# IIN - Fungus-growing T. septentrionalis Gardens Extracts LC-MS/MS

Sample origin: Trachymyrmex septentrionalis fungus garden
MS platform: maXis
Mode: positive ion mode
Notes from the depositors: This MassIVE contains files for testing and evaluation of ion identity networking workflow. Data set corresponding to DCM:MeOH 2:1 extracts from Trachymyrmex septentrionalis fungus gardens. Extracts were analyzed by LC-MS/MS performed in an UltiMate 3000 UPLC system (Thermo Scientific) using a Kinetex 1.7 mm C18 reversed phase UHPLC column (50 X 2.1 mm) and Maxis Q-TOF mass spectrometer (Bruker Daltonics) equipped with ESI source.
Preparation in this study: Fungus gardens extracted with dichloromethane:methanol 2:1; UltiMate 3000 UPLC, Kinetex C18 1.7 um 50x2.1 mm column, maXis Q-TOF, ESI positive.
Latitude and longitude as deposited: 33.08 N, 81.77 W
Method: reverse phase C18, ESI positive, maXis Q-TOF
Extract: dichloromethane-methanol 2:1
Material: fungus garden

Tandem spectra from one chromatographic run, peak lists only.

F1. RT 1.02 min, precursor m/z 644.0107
peak_mz: [644.0118, 602.0129, 271.0010, 477.9887, 504.7105, 474.9591, 640.9406, 453.9972, 534.3491, 525.7806, 352.0034, 542.6572, 603.0199, 618.3564]
RelativeIntensity: [100, 50, 13, 10, 8, 8, 8, 7, 7, 7, 7, 7, 6, 5]

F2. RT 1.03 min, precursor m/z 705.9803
peak_mz: [644.0135, 602.0203, 659.9589, 685.9614, 622.0312, 562.0024, 599.9227, 451.7722, 645.0239, 450.1372, 567.8431, 657.9620, 577.5927, 689.9653]
RelativeIntensity: [100, 37, 14, 13, 13, 11, 9, 9, 9, 8, 8, 7, 7, 6]

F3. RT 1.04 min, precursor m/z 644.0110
peak_mz: [644.0056, 602.0190, 603.0098, 637.9734, 393.9739, 501.9855, 539.9998, 431.4253, 317.1263, 327.0679, 448.1526, 623.9762, 599.9579, 619.9487]
RelativeIntensity: [100, 27, 20, 12, 10, 10, 9, 9, 9, 9, 8, 8, 8, 8]

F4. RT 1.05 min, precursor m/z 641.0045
peak_mz: [602.0184, 208.8908, 603.0377, 446.7140, 385.0858, 539.9786, 342.2502, 277.1223, 514.6597, 622.0383, 602.0972, 602.3221, 583.0234, 510.0843]
RelativeIntensity: [100, 63, 60, 54, 53, 53, 52, 47, 46, 45, 43, 40, 36, 33]

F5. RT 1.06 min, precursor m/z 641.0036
peak_mz: [602.0328, 641.0032, 603.0332, 310.7081, 602.2954, 540.0024, 307.3812, 539.0114, 604.0430, 542.0209, 631.0005, 601.2039, 500.9491, 403.0982]
RelativeIntensity: [100, 52, 26, 18, 18, 16, 14, 14, 14, 13, 12, 11, 11, 10]

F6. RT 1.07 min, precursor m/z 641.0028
peak_mz: [602.0286, 603.0186, 318.9900, 540.0049, 176.0026, 495.0564, 455.9919, 394.0603, 586.9031, 538.0197, 371.9610, 517.9493, 518.0013, 583.0366]
RelativeIntensity: [100, 21, 13, 13, 12, 12, 11, 10, 10, 9, 7, 7, 7, 7]

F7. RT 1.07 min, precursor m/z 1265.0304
peak_mz: [644.0114, 645.0238, 860.5938, 1067.7588, 641.9054, 928.9008, 919.6128, 1186.6357, 564.7144, 621.9932, 830.1995, 646.0016, 643.9529, 687.6889]
RelativeIntensity: [100, 38, 14, 13, 13, 13, 10, 10, 9, 9, 8, 8, 7, 7]

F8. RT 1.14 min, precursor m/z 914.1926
peak_mz: [293.1763, 644.0182, 292.1552, 645.0138, 294.1707, 291.1741, 295.1441, 443.2619, 756.2228, 205.9799, 364.7719, 574.9245, 374.9600, 735.9719]
RelativeIntensity: [100, 28, 17, 14, 9, 9, 8, 7, 6, 6, 6, 6, 5, 5]

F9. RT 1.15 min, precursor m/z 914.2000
peak_mz: [293.1725, 644.0012, 294.1708, 291.1550, 295.1812, 175.0348, 549.8868, 295.9945, 622.0597, 912.2497, 222.9026, 886.9701, 703.1404, 619.7205]
RelativeIntensity: [100, 37, 25, 19, 9, 8, 8, 7, 7, 6, 6, 6, 5, 5]

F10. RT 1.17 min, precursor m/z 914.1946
peak_mz: [293.1718, 294.1780, 644.0352, 644.0004, 291.1542, 646.0336, 311.1944, 295.1779, 291.9359, 133.9795, 362.4154, 480.9927, 648.0153, 227.0235]
RelativeIntensity: [100, 22, 14, 9, 9, 8, 8, 7, 6, 6, 6, 6, 6, 6]

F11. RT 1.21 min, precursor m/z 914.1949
peak_mz: [293.1711, 294.1759, 644.0107, 291.1586, 608.4649, 295.1806, 292.1565, 491.7705, 642.8898, 229.8993, 697.9882, 293.1107, 824.9532, 790.0374]
RelativeIntensity: [100, 27, 22, 20, 11, 11, 9, 8, 8, 8, 7, 7, 6, 6]

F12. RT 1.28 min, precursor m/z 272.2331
peak_mz: [100.1105, 227.1752, 209.1615, 110.0664, 114.0532, 182.1523, 147.0092, 190.0155, 156.8872, 217.0956, 226.9797, 214.8768, 175.1138]
RelativeIntensity: [100, 58, 52, 11, 10, 9, 9, 9, 9, 9, 6, 6, 5]

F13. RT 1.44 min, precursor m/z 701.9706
peak_mz: [644.0134, 645.0122, 330.9964, 685.9603, 540.5091, 573.3771, 602.0287, 251.1252, 640.9989, 525.1306, 699.9893, 339.9751, 531.0285, 698.0018]
RelativeIntensity: [100, 26, 18, 13, 12, 11, 10, 10, 10, 10, 9, 9, 9, 8]

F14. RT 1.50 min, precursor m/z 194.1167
peak_mz: [105.0693, 103.0561, 106.0686, 105.1271, 153.1112, 107.0478, 192.0601]
RelativeIntensity: [100, 42, 25, 18, 14, 12, 5]

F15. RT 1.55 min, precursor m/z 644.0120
peak_mz: [644.0060, 602.0179, 563.0233, 603.0226, 435.9860, 288.9858, 542.0549, 582.0356, 620.9619, 332.9380, 588.1015, 398.9632, 316.9370, 497.9791]
RelativeIntensity: [100, 41, 16, 15, 14, 13, 12, 11, 11, 10, 9, 8, 8, 8]

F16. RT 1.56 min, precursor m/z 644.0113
peak_mz: [644.0050, 602.0229, 582.0049, 539.9957, 351.9702, 252.9265, 517.9940, 639.9601, 324.9574, 550.1880, 459.9818, 415.9735, 519.9833, 245.9358]
RelativeIntensity: [100, 61, 17, 14, 11, 11, 11, 11, 11, 10, 8, 8, 7, 7]

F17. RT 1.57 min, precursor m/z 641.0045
peak_mz: [602.0220, 559.9990, 603.0173, 500.7740, 456.0005, 582.0328, 622.0045, 539.9872, 556.3610, 457.9864, 413.1644, 466.8648, 332.0417, 604.0164]
RelativeIntensity: [100, 19, 15, 13, 11, 11, 10, 9, 9, 8, 8, 8, 8, 8]

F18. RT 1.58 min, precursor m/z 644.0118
peak_mz: [602.0230, 644.0128, 518.0054, 562.0198, 639.9668, 209.9413, 310.9926, 391.7691, 375.9698, 307.2843, 373.9676, 136.0057, 352.0204, 450.9684]
RelativeIntensity: [100, 69, 16, 11, 10, 9, 8, 8, 8, 8, 8, 8, 8, 8]

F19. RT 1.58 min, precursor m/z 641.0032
peak_mz: [602.0172, 603.0335, 637.9764, 640.9963, 540.0193, 582.0028, 478.0395, 622.0266, 406.0508, 563.8651, 324.8729, 259.9786, 523.9897, 604.0105]
RelativeIntensity: [100, 26, 22, 18, 17, 17, 14, 14, 13, 13, 11, 11, 11, 10]

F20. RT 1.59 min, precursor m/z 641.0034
peak_mz: [602.0226, 641.0089, 540.0220, 340.9969, 208.8559, 470.8508, 601.9461, 542.0479, 561.9911, 604.0154, 268.7180, 538.8280, 272.9928, 416.9855]
RelativeIntensity: [100, 31, 13, 10, 10, 10, 8, 8, 8, 7, 7, 7, 6, 6]

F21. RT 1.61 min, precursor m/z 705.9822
peak_mz: [705.9874, 644.0070, 685.9612, 602.0193, 351.8768, 601.9609, 583.0491, 389.0786, 645.0083, 622.0331, 565.7216, 603.0211, 643.9114, 371.9690]
RelativeIntensity: [100, 52, 34, 33, 17, 16, 14, 13, 12, 12, 11, 11, 11, 9]

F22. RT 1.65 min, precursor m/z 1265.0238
peak_mz: [644.0126, 645.0012, 644.9242, 266.8506, 645.9954, 550.6161, 584.6264, 583.7469, 1040.7443, 949.6414, 590.6489, 251.0177, 1003.3976, 958.5785]
RelativeIntensity: [100, 21, 15, 12, 10, 9, 8, 8, 8, 7, 7, 7, 7, 6]

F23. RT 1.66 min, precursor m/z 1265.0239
peak_mz: [644.0156, 645.0198, 924.8568, 1122.7036, 640.8691, 586.8238, 644.1533, 605.9001, 911.7039, 662.9741, 542.8808, 819.6249, 644.7446, 503.8918]
RelativeIntensity: [100, 24, 14, 12, 10, 10, 9, 8, 8, 8, 8, 8, 8, 7]

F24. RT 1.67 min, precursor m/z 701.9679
peak_mz: [644.0046, 602.0325, 645.0132, 622.0569, 601.9969, 559.1118, 582.0668, 698.9936, 473.8625, 462.8187, 483.1516, 639.9718, 344.9127, 697.9993]
RelativeIntensity: [100, 16, 16, 12, 10, 10, 9, 9, 6, 6, 5, 5, 4, 4]

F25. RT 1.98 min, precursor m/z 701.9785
peak_mz: [644.0125, 685.9759, 265.9713, 429.1849, 603.6874, 562.0378, 592.8159, 641.0204, 544.6904, 486.9151, 602.0245, 491.1332, 335.0749, 518.0140]
RelativeIntensity: [100, 19, 17, 16, 14, 14, 13, 13, 12, 11, 11, 11, 10, 10]

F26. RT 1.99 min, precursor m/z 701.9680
peak_mz: [644.0168, 602.0259, 622.0455, 641.4971, 377.7364, 128.9496, 637.9833, 416.9511, 493.8530, 601.9731, 645.0482, 534.6414, 611.9573, 499.7950]
RelativeIntensity: [100, 43, 14, 12, 10, 9, 9, 9, 9, 7, 7, 7, 6, 6]

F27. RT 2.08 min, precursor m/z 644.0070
peak_mz: [602.0153, 640.0006, 351.9510, 517.9419, 599.9954, 526.2248, 229.9096, 603.0555, 640.9761, 540.0067, 328.8229, 343.0826, 622.0353, 487.1692]
RelativeIntensity: [100, 25, 22, 17, 17, 16, 16, 16, 15, 14, 14, 13, 13, 12]

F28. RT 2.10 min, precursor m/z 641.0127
peak_mz: [602.0841, 602.0358, 602.0005, 270.9085, 561.9647, 582.0385, 539.9738, 235.1061, 392.9483, 602.9807, 497.9772, 338.2145, 420.9668, 538.0012]
RelativeIntensity: [100, 88, 59, 24, 22, 20, 19, 17, 16, 16, 15, 14, 14, 13]

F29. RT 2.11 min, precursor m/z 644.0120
peak_mz: [644.0079, 602.0231, 641.0038, 455.9847, 562.0001, 582.0082, 106.8779, 393.9836, 390.0236, 290.9384, 518.0259, 270.9582, 603.0756, 329.9442]
RelativeIntensity: [100, 46, 22, 15, 14, 11, 10, 10, 9, 9, 9, 8, 8, 7]

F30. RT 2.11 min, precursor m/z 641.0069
peak_mz: [602.0268, 603.0439, 110.0683, 603.7443, 540.0007, 419.9380, 393.9935, 603.0222, 558.0253, 531.1769, 604.0175, 585.9816, 477.9843, 582.0090]
RelativeIntensity: [100, 20, 18, 18, 18, 16, 16, 15, 15, 11, 11, 10, 10, 10]

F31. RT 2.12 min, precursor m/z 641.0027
peak_mz: [602.0226, 641.0039, 582.0223, 290.9760, 540.0007, 455.9897, 513.6733, 603.0184, 395.1381, 229.9481, 320.9953, 601.9016, 638.9548, 388.0999]
RelativeIntensity: [100, 25, 19, 12, 9, 8, 8, 7, 7, 6, 6, 5, 5, 5]

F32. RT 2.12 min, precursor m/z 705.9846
peak_mz: [705.9791, 644.0140, 602.0229, 685.9613, 603.0257, 144.0608, 562.0109, 582.0281, 499.9218, 645.0353, 403.0119, 518.0010, 659.9221, 528.8729]
RelativeIntensity: [100, 42, 32, 20, 17, 16, 14, 14, 12, 12, 11, 11, 11, 10]

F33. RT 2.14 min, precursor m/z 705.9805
peak_mz: [705.9818, 644.0114, 685.9852, 602.0225, 582.0093, 469.1128, 476.8011, 536.6122, 603.0451, 517.8330, 687.0161, 666.9613, 703.9954, 595.7891]
RelativeIntensity: [100, 58, 57, 49, 22, 17, 13, 12, 11, 10, 10, 10, 9, 9]

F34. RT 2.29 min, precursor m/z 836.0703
peak_mz: [215.0316, 216.0514, 217.0226, 601.9902, 214.9648, 216.9612, 644.0193, 528.1377, 782.9803, 307.9959, 158.1063, 525.7596, 216.9868, 715.9656]
RelativeIntensity: [100, 23, 21, 15, 13, 13, 12, 10, 10, 10, 9, 9, 8, 8]

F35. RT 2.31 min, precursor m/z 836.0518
peak_mz: [215.0281, 216.0240, 214.9972, 217.0242, 341.0112, 430.9635, 222.9948, 644.0127, 151.9533, 215.9936, 283.0124, 459.0384, 684.6378, 218.1090]
RelativeIntensity: [100, 11, 11, 10, 6, 6, 5, 5, 4, 4, 4, 4, 4, 4]

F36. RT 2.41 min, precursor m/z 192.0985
peak_mz: [192.0977, 150.0841, 149.0794, 134.0571, 181.0703, 108.0735, 135.0405, 108.0620, 107.0775, 116.9236, 109.0831, 150.1113, 107.0297, 103.0533]
RelativeIntensity: [100, 46, 22, 19, 8, 7, 5, 5, 5, 5, 5, 5, 5, 4]

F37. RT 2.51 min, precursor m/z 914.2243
peak_mz: [291.1472, 643.9927, 293.1680, 291.1974, 293.1249, 291.0551, 294.1396, 294.2198, 291.0897, 292.1516, 602.0256, 292.1878, 793.9733, 292.0074]
RelativeIntensity: [100, 69, 66, 25, 22, 17, 16, 14, 12, 12, 9, 8, 8, 7]

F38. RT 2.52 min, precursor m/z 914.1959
peak_mz: [293.1697, 644.0091, 291.1546, 645.0109, 294.1745, 292.1590, 186.9003, 242.9859, 294.1268, 642.0328, 301.1867, 329.0957, 462.9824, 290.9543]
RelativeIntensity: [100, 79, 65, 20, 20, 13, 7, 7, 6, 5, 5, 4, 4, 4]

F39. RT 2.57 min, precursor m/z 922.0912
peak_mz: [301.0687, 303.0670, 301.0273, 323.0784, 302.0711, 712.9168, 415.9255, 302.0997, 763.0201, 319.0809, 557.2062, 279.0763, 303.1215, 698.0397]
RelativeIntensity: [100, 14, 13, 11, 11, 8, 7, 7, 6, 6, 5, 5, 5, 5]

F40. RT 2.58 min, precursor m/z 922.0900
peak_mz: [301.0692, 302.0821, 208.0151, 472.7906, 326.9369, 724.9482, 748.8574, 640.0364, 541.0675, 620.9423, 890.2867, 303.0727, 330.6558, 768.2273]
RelativeIntensity: [100, 14, 10, 10, 8, 8, 8, 7, 7, 7, 6, 6, 6, 6]

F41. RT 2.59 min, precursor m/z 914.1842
peak_mz: [293.1727, 294.1737, 644.0063, 291.1517, 293.1224, 645.0027, 295.1710, 644.0919, 574.8489, 293.0276, 644.5865, 643.9424, 561.1187, 868.9682]
RelativeIntensity: [100, 12, 11, 5, 4, 4, 3, 3, 2, 2, 2, 2, 2, 2]

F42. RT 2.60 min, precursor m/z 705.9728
peak_mz: [644.0209, 643.9463, 705.9774, 563.9420, 704.2471, 622.0560, 306.8861, 371.0207, 685.9711, 491.9765, 279.1072, 645.0081, 223.1299, 508.7419]
RelativeIntensity: [100, 33, 33, 16, 14, 14, 12, 12, 12, 11, 10, 10, 10, 10]

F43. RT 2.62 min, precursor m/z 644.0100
peak_mz: [602.0167, 602.0564, 143.9867, 213.0143, 529.5433, 523.1968, 351.9710, 559.9497, 540.0528, 257.1768, 462.9967, 455.9220, 292.9277, 457.0634]
RelativeIntensity: [100, 65, 42, 41, 40, 38, 37, 36, 33, 32, 29, 28, 27, 27]

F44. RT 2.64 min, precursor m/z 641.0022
peak_mz: [602.0118, 602.0591, 601.9446, 602.9974, 130.9564, 389.1184, 639.0058, 539.9966, 310.9908, 523.1141, 528.9677, 487.0767, 216.0605, 297.9905]
RelativeIntensity: [100, 92, 44, 34, 27, 26, 26, 24, 24, 23, 20, 19, 19, 18]

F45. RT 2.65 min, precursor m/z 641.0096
peak_mz: [602.0364, 603.0211, 320.0499, 147.0769, 604.0125, 451.1185, 601.9439, 476.1819, 387.1171, 301.0638, 247.9283, 393.9595, 252.9336, 630.9955]
RelativeIntensity: [100, 34, 17, 16, 16, 15, 14, 14, 13, 12, 12, 12, 11, 11]

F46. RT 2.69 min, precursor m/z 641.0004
peak_mz: [602.0292, 503.0551, 555.9372, 282.0355, 354.1372, 539.9918, 290.9872, 603.0295, 367.1681, 425.2545, 562.0067, 341.9859, 414.9675, 253.1288]
RelativeIntensity: [100, 10, 10, 9, 9, 8, 8, 8, 7, 7, 7, 7, 7, 6]

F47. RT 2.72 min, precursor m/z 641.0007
peak_mz: [602.0246, 641.0040, 518.0121, 206.9668, 457.9647, 603.0431, 397.1615, 604.0245, 318.1371, 397.1255, 352.9120, 577.9042, 583.0173, 354.0947]
RelativeIntensity: [100, 11, 9, 9, 8, 8, 7, 7, 6, 6, 6, 6, 6, 5]

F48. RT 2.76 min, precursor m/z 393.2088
peak_mz: [393.2105, 218.0901, 309.9509, 300.9862, 356.1473, 300.9521, 355.9655, 149.0053, 294.0991, 142.0874, 268.9823, 325.1533, 390.7340, 235.9669]
RelativeIntensity: [100, 10, 9, 8, 7, 7, 6, 6, 6, 5, 5, 5, 3, 3]

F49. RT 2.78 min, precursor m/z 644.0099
peak_mz: [602.0227, 644.0029, 562.0072, 639.9721, 617.9701, 289.9781, 156.9668, 297.9885, 601.9498, 313.9648, 414.9514, 277.9958, 617.9313, 213.1250]
RelativeIntensity: [100, 65, 28, 21, 20, 19, 17, 15, 15, 14, 13, 13, 13, 12]

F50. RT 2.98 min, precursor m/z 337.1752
peak_mz: [144.1007, 218.0453, 158.1181, 217.9961, 236.0383, 175.0593, 248.9100, 128.0385, 160.0832, 179.0391, 188.1272, 244.1275, 304.1540]
RelativeIntensity: [100, 12, 11, 11, 10, 10, 9, 8, 8, 7, 7, 6, 5]

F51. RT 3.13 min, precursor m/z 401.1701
peak_mz: [208.0943, 133.9669, 148.0710, 114.0941, 144.1185, 221.1266, 106.0666, 135.0659, 253.1535, 107.0477, 239.1092, 280.9239, 148.1030, 229.9243]
RelativeIntensity: [100, 37, 35, 18, 18, 17, 16, 15, 15, 14, 14, 14, 14, 13]

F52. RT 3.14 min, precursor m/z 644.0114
peak_mz: [644.0107, 602.0228, 639.9560, 522.0053, 602.9905, 252.9305, 351.9554, 638.0045, 254.9378, 358.1549, 284.0439, 311.2002, 350.9507, 416.9478]
RelativeIntensity: [100, 100, 28, 22, 21, 19, 18, 17, 17, 17, 16, 16, 15, 15]

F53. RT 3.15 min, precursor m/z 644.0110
peak_mz: [602.0104, 455.9854, 637.9698, 213.1196, 351.0860, 603.0369, 371.9215, 471.0641, 351.9611, 371.9639, 517.9560, 281.0145, 288.1384, 194.0761]
RelativeIntensity: [100, 49, 22, 19, 18, 18, 17, 16, 16, 16, 16, 16, 16, 15]

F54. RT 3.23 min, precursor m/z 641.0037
peak_mz: [602.0173, 603.0339, 641.0051, 381.9897, 534.1300, 448.7450, 537.9455, 517.9995, 540.0286, 582.0181, 604.0204, 392.0755, 272.8701, 412.2003]
RelativeIntensity: [100, 29, 18, 9, 9, 8, 8, 8, 7, 7, 7, 7, 6, 6]

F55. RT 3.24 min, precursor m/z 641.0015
peak_mz: [602.0240, 640.9999, 603.0339, 518.0063, 299.9691, 333.0869, 197.0951, 540.0266, 638.0015, 327.0125, 455.2478, 227.8485, 371.9499, 191.1081]
RelativeIntensity: [100, 26, 16, 10, 10, 10, 10, 10, 8, 7, 7, 7, 7, 6]

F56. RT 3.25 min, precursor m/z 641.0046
peak_mz: [602.0270, 640.9969, 603.0378, 309.1229, 602.9960, 496.9814, 518.0086, 564.4259, 582.0201, 310.9748, 312.1329, 352.9149, 180.0977, 439.0479]
RelativeIntensity: [100, 24, 11, 10, 10, 9, 9, 8, 8, 8, 8, 7, 7, 7]

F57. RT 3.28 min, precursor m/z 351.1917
peak_mz: [158.1157, 159.1150, 98.0934, 159.0592, 164.9779, 294.0587, 332.1702, 202.8430, 102.0667, 166.0595, 237.0626, 235.9933, 132.1022, 195.0358]
RelativeIntensity: [100, 15, 12, 8, 7, 6, 5, 5, 5, 5, 5, 4, 4, 4]

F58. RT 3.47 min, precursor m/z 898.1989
peak_mz: [277.1764, 644.0107, 278.1812, 218.1158, 277.2286, 644.9975, 278.1440, 538.1403, 336.1891, 293.1707, 698.9028, 871.2433, 524.0208, 276.1733]
RelativeIntensity: [100, 16, 11, 4, 4, 4, 4, 2, 2, 2, 2, 2, 2, 2]

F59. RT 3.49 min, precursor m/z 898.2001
peak_mz: [277.1780, 278.1776, 644.0086, 279.1883, 644.9988, 218.1169, 275.1634, 276.0216, 278.2189, 229.1755, 859.8634, 267.1166, 540.0237, 493.0666]
RelativeIntensity: [100, 15, 11, 5, 3, 3, 2, 2, 2, 2, 2, 2, 2, 2]

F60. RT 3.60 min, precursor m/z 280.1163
peak_mz: [178.0496, 192.0648, 234.1150, 179.0547, 201.0484, 187.1090, 163.0621, 232.0838, 235.1226, 147.0394, 165.0542, 237.1082, 193.1712, 165.0221]
RelativeIntensity: [100, 81, 60, 21, 9, 8, 8, 7, 7, 6, 6, 6, 6, 6]
